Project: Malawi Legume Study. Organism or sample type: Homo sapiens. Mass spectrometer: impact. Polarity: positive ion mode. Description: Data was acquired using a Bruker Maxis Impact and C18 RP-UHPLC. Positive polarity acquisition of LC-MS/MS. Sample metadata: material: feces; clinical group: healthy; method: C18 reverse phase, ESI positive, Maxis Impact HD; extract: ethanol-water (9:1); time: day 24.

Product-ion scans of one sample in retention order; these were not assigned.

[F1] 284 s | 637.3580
strong (>30%): 637.3516 440.2189 259.1443 196.1362
medium (5-30%): 635.3846 634.3505 479.3453 459.3401 442.2198 441.2342 367.3508 335.1073 333.0554 321.1490 299.1467 282.1140 232.1515 198.1543 170.1506 146.0608 120.0790 86.1024

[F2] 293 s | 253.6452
strong (>30%): 242.1412 233.1297 224.1256 215.1235
medium (5-30%): 247.0818 235.1329 233.0898 207.9827 206.1171 205.1252 187.1132 186.9233 172.1023 171.0744 164.0867 159.1202 154.0198 133.1042 126.0567 119.0865 104.1121 81.0759

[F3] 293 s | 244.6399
strong (>30%): 233.1292 224.1285
medium (5-30%): 242.1348 236.1414 234.1760 223.1132 219.1301 215.1239 214.1211 206.1098 199.0089 197.1261 187.1100 177.0180 172.1257 161.0989 156.1935 147.1208 119.0866 112.9948 102.9723 99.9908

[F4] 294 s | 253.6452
strong (>30%): 233.1286 224.1295
medium (5-30%): 245.1443 242.1319 226.1736 224.0919 215.2545 215.1233 211.1425 210.1274 206.1125 200.1155 196.1149 195.1102 183.0017 181.0916 173.1332 167.0873 159.1192 154.0425 134.0582
weak (<5%): 183.1163

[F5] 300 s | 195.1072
strong (>30%): 167.0736 149.1333 135.0471
medium (5-30%): 183.0903 176.0306 170.9338 169.0935 158.9359 140.9536 139.0428 136.0503 135.0235 123.0842 121.0338 98.9917 83.0898

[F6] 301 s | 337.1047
strong (>30%): 337.1016
medium (5-30%): 335.2191 335.1647 332.1810 324.9211 321.1481 309.9574 293.9799 292.9032 291.0318 276.9393 267.1112 265.9083 254.9281 252.1191 238.9327 236.9434 231.0222 176.9214 153.0379 151.1208 119.0887

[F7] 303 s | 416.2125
strong (>30%): 119.0888
medium (5-30%): 147.0702 137.0883 135.0830 120.0919
weak (<5%): 397.1783 336.8832 322.9906 281.1164 91.0596

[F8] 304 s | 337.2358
strong (>30%): 335.2183 335.1375 331.2116 329.7124 329.0632 312.9089 309.3145 292.9028 287.0664 283.1484 282.2751 273.9848 267.0540 266.1351 265.1386 265.0396 263.0014 250.9321 225.9872 225.1252 224.8665 157.1245

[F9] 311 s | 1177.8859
strong (>30%): 785.5944 357.2797
medium (5-30%): 786.5958 375.2896 358.2821
weak (<5%): 787.5991

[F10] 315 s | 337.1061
strong (>30%): 337.1045
medium (5-30%): 335.2253 313.2054 310.0597 285.0934 276.6935 243.0323 242.9268 230.8952 217.0911 181.1280
weak (<5%): 334.0259 331.2143 324.1071 314.1389 301.1983 275.0376 236.2390 235.1131 208.9984 110.0774 86.1027

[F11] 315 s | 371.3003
strong (>30%): 371.3023 344.9383 287.9988 268.2635 162.9321 109.1063 85.0315
medium (5-30%): 355.9478 335.1298 321.8450 313.9516 264.1667 243.9446 230.0684 215.1846 205.0849 179.9648 178.9762 172.9538 165.1652 121.0843 84.0151

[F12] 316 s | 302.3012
strong (>30%): 300.2927 297.9915 296.9890 293.1059 267.9175 264.2608 255.0293 245.0922 234.9456 228.9815 228.0365 227.9943 201.0194 172.9035 136.9295 129.0699 106.0557 85.0307
